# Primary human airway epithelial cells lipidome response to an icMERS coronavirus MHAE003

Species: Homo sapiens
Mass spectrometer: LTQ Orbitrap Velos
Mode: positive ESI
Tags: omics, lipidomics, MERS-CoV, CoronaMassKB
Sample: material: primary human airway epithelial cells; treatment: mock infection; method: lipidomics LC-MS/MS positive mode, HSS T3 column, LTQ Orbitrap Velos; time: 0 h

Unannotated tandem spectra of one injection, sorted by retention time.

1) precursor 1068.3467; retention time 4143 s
221.084 | 100
225.043 | 94
149.045 | 64
239.095 | 62
299.061 | 48
281.050 | 30
184.073 | 28
167.055 | 27
604.535 | 25
222.084 | 22

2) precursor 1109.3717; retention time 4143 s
1092.599 | 100
1093.377 | 55
800.754 | 47
868.074 | 32
828.893 | 32
553.952 | 28
788.603 | 26
1068.312 | 26
1078.175 | 23
824.900 | 21

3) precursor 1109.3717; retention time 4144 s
554.724 | 100
1091.327 | 77
556.816 | 60
555.835 | 59
1052.471 | 47
1049.206 | 38
548.784 | 34
1092.282 | 32
506.740 | 24
557.907 | 24

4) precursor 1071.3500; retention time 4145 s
225.043 | 100
221.084 | 91
239.094 | 58
149.045 | 55
299.062 | 39
226.042 | 32
222.084 | 32
240.096 | 19
300.062 | 19
167.055 | 19

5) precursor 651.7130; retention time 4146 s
295.300 | 100
323.331 | 99
296.303 | 96
324.334 | 90
352.365 | 9
267.269 | 8
328.358 | 8
351.361 | 6
268.272 | 6
633.668 | 6

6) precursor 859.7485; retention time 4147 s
842.086 | 100
841.295 | 46
674.802 | 44
800.083 | 40
843.025 | 34
718.956 | 32
184.138 | 30
824.091 | 24
603.733 | 18
803.719 | 17

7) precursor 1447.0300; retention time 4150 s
853.838 | 100
854.856 | 98
872.763 | 91
871.761 | 90
1429.316 | 70
575.809 | 32
1424.011 | 28
1403.518 | 17
826.740 | 16
846.843 | 15

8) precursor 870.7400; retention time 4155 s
853.972 | 100
551.696 | 38
550.681 | 38
549.697 | 29
853.103 | 28
599.706 | 23
601.712 | 22
547.661 | 22
548.652 | 18
600.721 | 13

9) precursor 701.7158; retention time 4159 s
683.940 | 100
665.919 | 11
645.885 | 9
683.051 | 9
533.718 | 8
643.848 | 8
519.661 | 7
281.353 | 7
603.803 | 7
505.687 | 7

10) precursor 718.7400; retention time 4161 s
701.965 | 100
577.759 | 51
701.037 | 27
684.022 | 8
700.119 | 7
662.974 | 5

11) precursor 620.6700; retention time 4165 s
602.886 | 100
603.857 | 73
590.849 | 13
585.942 | 13
522.794 | 12

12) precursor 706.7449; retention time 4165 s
184.073 | 100
706.742 | 92
688.738 | 4
622.686 | 4

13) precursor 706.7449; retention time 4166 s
671.922 | 100
688.938 | 43
689.933 | 40
184.119 | 15
653.918 | 15
622.899 | 14
671.134 | 13
688.022 | 10
674.931 | 8
633.951 | 5

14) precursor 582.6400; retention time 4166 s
582.647 | 100
563.634 | 54
325.367 | 48
297.335 | 45
296.332 | 41
324.363 | 36
353.398 | 28
268.301 | 24
269.304 | 22
352.395 | 18

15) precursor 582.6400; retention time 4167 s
564.197 | 100
563.384 | 27
324.802 | 12
325.844 | 11
296.769 | 11
297.793 | 8
353.851 | 8
565.231 | 7
352.819 | 6
268.765 | 5

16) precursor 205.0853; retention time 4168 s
149.129 | 100
177.163 | 12
149.831 | 11
177.811 | 4

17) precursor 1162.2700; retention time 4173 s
581.641 | 100
580.639 | 50
582.645 | 50

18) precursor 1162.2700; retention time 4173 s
581.840 | 100
582.791 | 51
580.873 | 50

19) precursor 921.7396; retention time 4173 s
905.032 | 100
602.799 | 37
904.084 | 33
601.800 | 31
600.769 | 27
861.863 | 26
863.013 | 23
599.744 | 22
626.768 | 19
624.805 | 17

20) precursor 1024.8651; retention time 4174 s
561.686 | 100
464.521 | 70
686.810 | 34
714.789 | 18
784.847 | 15
1007.195 | 12
543.793 | 6
562.351 | 4

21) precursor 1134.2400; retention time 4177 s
581.642 | 100
553.611 | 97
582.645 | 52
552.607 | 49
554.614 | 46
580.639 | 43
296.331 | 30
297.334 | 22
324.362 | 8
563.630 | 6

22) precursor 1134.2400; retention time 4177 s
581.831 | 100
553.807 | 94
582.792 | 55
552.835 | 52
580.864 | 49
554.787 | 48

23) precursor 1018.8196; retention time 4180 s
1001.104 | 100
878.091 | 52
762.097 | 48
763.117 | 28
961.123 | 23
1002.307 | 21
975.317 | 19
983.285 | 18
736.841 | 18
885.862 | 18

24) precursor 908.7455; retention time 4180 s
863.963 | 100
892.007 | 98
197.207 | 51
891.155 | 48
874.094 | 36
575.766 | 30
637.781 | 25
824.016 | 25
589.762 | 22
851.009 | 22

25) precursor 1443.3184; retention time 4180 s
1426.735 | 100
1425.973 | 87
1345.749 | 66
1161.122 | 63
855.981 | 63
1162.099 | 62
784.825 | 59
867.706 | 58
939.992 | 58
1246.757 | 58

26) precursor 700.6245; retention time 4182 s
683.873 | 100
582.911 | 68
583.898 | 30
581.911 | 24
683.049 | 19
681.983 | 6
364.400 | 6
390.473 | 4

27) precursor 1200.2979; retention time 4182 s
620.911 | 100
597.815 | 49
581.041 | 34
596.759 | 24
1140.687 | 21
613.903 | 21
1182.370 | 21
640.769 | 9
348.708 | 8
1164.610 | 8

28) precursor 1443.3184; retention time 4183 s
1284.838 | 100
1383.483 | 43
878.909 | 41
1343.407 | 27
1425.700 | 26
1215.800 | 24
917.177 | 24
876.706 | 23
806.841 | 22
1413.012 | 21

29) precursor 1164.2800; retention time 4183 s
582.644 | 100
581.641 | 75
583.649 | 68
584.651 | 17
580.638 | 16

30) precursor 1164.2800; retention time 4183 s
582.889 | 100
583.872 | 72
581.907 | 67
584.873 | 19
580.956 | 17

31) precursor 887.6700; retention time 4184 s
887.667 | 100
631.527 | 2
633.543 | 2
605.510 | 2
659.560 | 1

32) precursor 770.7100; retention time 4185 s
525.667 | 100
524.664 | 81
497.599 | 53
523.650 | 20
553.708 | 17
552.686 | 14
629.741 | 4

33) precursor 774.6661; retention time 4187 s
545.660 | 100
517.627 | 63
546.646 | 46
518.611 | 31
580.842 | 26
573.696 | 22
757.003 | 16
523.652 | 12
574.708 | 10
755.998 | 9

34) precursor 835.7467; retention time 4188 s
723.584 | 100
779.644 | 70
652.598 | 15
184.073 | 14
525.471 | 11
712.891 | 10
490.488 | 10
521.462 | 9
377.999 | 9
768.920 | 9

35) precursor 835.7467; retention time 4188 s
779.922 | 100
776.884 | 17
819.171 | 12
818.428 | 12
817.553 | 10
723.892 | 7
564.687 | 7
549.761 | 6
563.775 | 6
525.657 | 5

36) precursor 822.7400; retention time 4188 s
522.674 | 100
523.663 | 92
551.705 | 86
577.722 | 80
550.701 | 78
576.733 | 61
805.984 | 55
549.713 | 34
521.650 | 30
605.756 | 18

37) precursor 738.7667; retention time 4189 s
607.881 | 100
720.967 | 90
580.877 | 29
674.065 | 25
703.880 | 24
685.999 | 20
720.060 | 18
606.935 | 17
721.983 | 14
651.035 | 12

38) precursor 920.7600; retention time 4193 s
599.702 | 100
904.027 | 74
625.759 | 54
597.727 | 47
575.696 | 18
601.745 | 16
885.970 | 14
621.725 | 13
651.764 | 12
649.747 | 10

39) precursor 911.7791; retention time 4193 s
826.950 | 100
894.165 | 86
895.054 | 42
893.374 | 41
864.763 | 22
877.123 | 22
848.961 | 22
851.941 | 20
854.252 | 18
876.229 | 15

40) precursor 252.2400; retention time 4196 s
138.172 | 100
140.171 | 66
195.221 | 38

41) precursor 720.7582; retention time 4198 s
703.938 | 100
703.160 | 44
685.945 | 24
702.147 | 11
339.354 | 7
184.130 | 5
535.665 | 5
395.462 | 5
577.788 | 5
325.378 | 5

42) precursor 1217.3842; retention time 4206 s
637.950 | 100
638.987 | 81
582.026 | 55
636.968 | 51
1200.612 | 23
295.259 | 20
370.390 | 17
580.944 | 15
369.359 | 14
281.183 | 10

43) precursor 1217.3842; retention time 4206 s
636.953 | 100
637.956 | 91
580.842 | 46
581.894 | 42
1199.436 | 17
369.221 | 12
281.228 | 9
295.234 | 9
370.312 | 6

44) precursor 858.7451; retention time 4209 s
589.748 | 100
842.003 | 57
563.760 | 41
549.691 | 40
603.783 | 28
559.716 | 28
535.683 | 27
573.728 | 22
587.778 | 14
824.029 | 14

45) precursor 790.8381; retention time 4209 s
605.750 | 100
773.045 | 19
773.953 | 10

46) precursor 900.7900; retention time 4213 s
884.022 | 100
883.055 | 40
602.748 | 38
601.724 | 33
603.742 | 32
600.720 | 25
599.722 | 10
866.109 | 7
576.714 | 5
882.185 | 5

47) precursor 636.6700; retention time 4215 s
300.326 | 100
356.388 | 95
328.357 | 23
338.377 | 19
282.315 | 15
604.641 | 10
618.692 | 9
327.344 | 7
324.360 | 6
341.361 | 6

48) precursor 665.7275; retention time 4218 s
665.737 | 100
356.389 | 22
357.392 | 11
171.117 | 10
352.394 | 9
353.395 | 4
227.179 | 4
647.732 | 3
300.327 | 3
646.722 | 3

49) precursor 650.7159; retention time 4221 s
310.347 | 100
300.326 | 49
398.363 | 45
356.388 | 43
295.299 | 20
103.039 | 18
323.331 | 18
352.358 | 14
282.316 | 9
632.631 | 9

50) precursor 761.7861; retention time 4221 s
184.073 | 100
185.077 | 13
125.000 | 5

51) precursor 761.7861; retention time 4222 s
184.135 | 100
743.893 | 62
745.000 | 58
185.155 | 13
726.958 | 10
726.049 | 7
703.923 | 5
729.954 | 5
689.927 | 4
705.987 | 4

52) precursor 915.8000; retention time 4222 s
898.209 | 100
897.314 | 81
899.078 | 53
633.713 | 53
856.178 | 34
635.701 | 26
859.849 | 26
577.758 | 26
858.027 | 25
611.757 | 24

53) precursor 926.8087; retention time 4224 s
910.045 | 100
909.101 | 70
579.735 | 53
602.714 | 32
467.538 | 31
603.759 | 25
495.602 | 24
629.755 | 23
628.788 | 23
908.247 | 22

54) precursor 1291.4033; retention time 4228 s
1274.610 | 100
369.282 | 71
295.218 | 25
1232.760 | 21
370.182 | 15
1230.633 | 15
541.518 | 13
282.260 | 13
1283.762 | 11
617.894 | 11

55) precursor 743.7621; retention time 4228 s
726.000 | 100
707.999 | 12
725.137 | 8
687.944 | 8
365.441 | 7
602.789 | 7
491.752 | 7
435.692 | 6
533.752 | 6
659.943 | 6

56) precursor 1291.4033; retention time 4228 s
369.285 | 100
1291.412 | 83
281.163 | 62
295.186 | 60
1273.631 | 36
664.810 | 24
296.341 | 23
1269.883 | 17
370.266 | 16
631.805 | 15

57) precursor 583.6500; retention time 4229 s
564.636 | 100
583.650 | 85
297.335 | 77
325.366 | 74
326.370 | 51
298.338 | 43
269.304 | 38
296.332 | 38
353.397 | 36
354.401 | 31

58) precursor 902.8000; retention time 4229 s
886.032 | 100
621.662 | 89
623.703 | 71
649.697 | 46
597.647 | 38
885.198 | 20
605.728 | 19
603.670 | 19
564.832 | 18
601.696 | 18

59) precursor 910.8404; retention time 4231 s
876.042 | 100
894.063 | 89
589.752 | 57
611.723 | 42
637.864 | 36
577.726 | 32
601.737 | 31
587.690 | 21
651.736 | 17
641.781 | 16

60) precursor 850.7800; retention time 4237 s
551.682 | 100
550.687 | 95
834.025 | 42
577.720 | 36
605.735 | 35
579.719 | 34
549.724 | 31
578.709 | 28
604.755 | 26
576.714 | 23
